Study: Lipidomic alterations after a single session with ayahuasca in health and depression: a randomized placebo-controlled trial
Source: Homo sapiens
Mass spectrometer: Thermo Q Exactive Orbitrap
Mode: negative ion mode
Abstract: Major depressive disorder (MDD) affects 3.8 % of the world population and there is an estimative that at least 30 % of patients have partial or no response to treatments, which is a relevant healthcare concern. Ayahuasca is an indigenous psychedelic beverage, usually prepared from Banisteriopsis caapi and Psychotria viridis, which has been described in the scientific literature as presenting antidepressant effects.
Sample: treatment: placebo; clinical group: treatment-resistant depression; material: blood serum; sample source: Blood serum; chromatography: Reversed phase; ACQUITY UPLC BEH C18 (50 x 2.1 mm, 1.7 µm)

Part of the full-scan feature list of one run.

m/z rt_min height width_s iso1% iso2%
409.4052 10.23 3.1e5 28 - -
387.2028 10.23 2.4e5 23 - -
401.2182 10.23 2.1e5 32 - -
157.0505 10.23 1.9e5 12 - -
169.9288 10.23 1.6e5 8 - -
393.2679 10.23 1.6e5 5 - -
677.2919 10.24 1.9e5 5 - -
334.9926 10.24 1.9e5 4 - -
257.0520 10.24 1.8e5 9 - -
186.1135 10.24 1.7e5 10 - -
465.0398 10.24 1.3e5 7 - -
665.6093 10.25 2.2e5 7 - -
468.8371 10.25 2.0e5 7 - -
820.3138 10.25 1.8e5 9 - -
327.2542 10.25 1.7e5 22 - -
333.1558 10.25 1.5e5 11 - -
381.3376 10.28 3.1e5 28 - -
368.3615 10.29 2.1e5 10 - -
473.2816 10.29 2.0e5 6 - -
364.8889 10.29 2.0e5 9 - -
371.8685 10.29 1.7e5 4 - -
217.0130 10.30 4.2e5 78 - -
471.2810 10.30 2.8e5 8 - -
423.3846 10.30 2.5e5 23 - -
280.9742 10.30 1.9e5 11 - -
430.8354 10.30 1.8e5 8 - -
503.2865 10.30 1.7e5 4 - -
725.2838 10.30 1.6e5 4 - -
341.1965 10.31 2.3e5 9 - -
363.0426 10.31 1.9e5 15 - -
259.1552 10.32 2.9e5 27 - -
271.1188 10.32 2.4e5 25 - -
334.9383 10.32 1.8e5 7 - -
245.1029 10.32 1.7e5 9 - -
401.9996 10.32 1.4e5 6 - -
465.5741 10.32 1.4e5 8 - -
359.0842 10.32 1.3e5 9 - -
423.4209 10.34 4.5e5 23 - -
243.1238 10.34 2.9e5 25 - -
791.5632 10.34 2.2e5 7 - -
